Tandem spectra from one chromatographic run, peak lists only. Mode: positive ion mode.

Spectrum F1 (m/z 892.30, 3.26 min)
127.039|22 145.050|80 163.060|23 271.082|5 289.092|9 325.113|100 326.117|8 487.165|9
498.177|5 754.995|6 832.505|5 842.259|23 842.768|21 843.262|16

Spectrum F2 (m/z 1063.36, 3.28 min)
163.061|9 271.082|2 289.092|7 325.113|100 326.117|13 487.167|4 1004.312|17 1004.811|8
1005.311|4 1005.822|2

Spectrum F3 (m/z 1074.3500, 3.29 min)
163.060|8 325.113|100 347.096|40 404.822|7 442.281|6 446.937|6 457.455|5 487.169|6
509.146|42 671.202|36 787.043|6 833.254|32 834.257|7 995.295|13

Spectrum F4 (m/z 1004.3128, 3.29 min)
195.046|4 215.876|4 384.836|5 418.376|4 488.914|5 648.780|6 1004.315|100

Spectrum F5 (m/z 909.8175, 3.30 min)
127.039|9 145.050|57 163.060|9 289.092|8 313.945|6 325.112|100 326.118|11 327.268|7
487.164|8 507.129|10 519.560|9

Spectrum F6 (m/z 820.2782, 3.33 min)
127.039|27 145.050|81 146.053|3 163.060|25 270.985|3 289.092|7 325.113|100 326.118|12
487.167|8 761.239|11 761.734|8

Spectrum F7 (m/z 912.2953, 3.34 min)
127.039|13 145.050|66 163.060|11 185.043|40 270.985|9 325.113|100 326.116|9 347.096|64
509.149|31 671.205|49 672.201|8 689.216|11 833.254|36 834.268|9

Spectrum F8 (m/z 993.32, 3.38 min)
145.050|49 163.060|10 185.042|15 289.092|5 325.113|100 326.117|13 347.096|48 509.148|25
527.158|6 671.200|30 672.203|5 833.258|23 834.262|10 851.263|5

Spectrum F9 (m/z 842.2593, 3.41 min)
127.039|1 128.092|1 270.985|2 271.988|1 308.685|2 347.094|1 386.294|1 842.260|100

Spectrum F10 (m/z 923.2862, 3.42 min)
145.049|1 217.072|1 325.111|2 511.689|2 754.933|2 923.285|100

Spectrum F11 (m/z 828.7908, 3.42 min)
127.039|22 145.050|80 159.090|3 163.060|23 180.087|8 203.869|3 232.875|3 270.986|4
289.093|5 325.113|100 326.116|14 342.139|4 487.163|4

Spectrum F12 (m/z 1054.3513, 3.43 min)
145.049|45 163.060|4 289.092|5 325.113|100 326.117|12 374.251|3 487.166|9 923.285|4
996.820|4 1004.307|16 1004.807|16 1005.319|8

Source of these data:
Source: Nostoc punctiforme
Instrument: Q Exactive
Preparation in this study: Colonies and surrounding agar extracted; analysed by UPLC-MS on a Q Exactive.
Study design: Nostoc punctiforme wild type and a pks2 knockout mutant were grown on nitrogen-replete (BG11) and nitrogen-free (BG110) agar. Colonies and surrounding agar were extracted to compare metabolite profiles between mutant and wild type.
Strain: ATCC 29133 (PCC 73102)
Genotype: wild type
Study: Nostoc punctiforme ATCC 29133
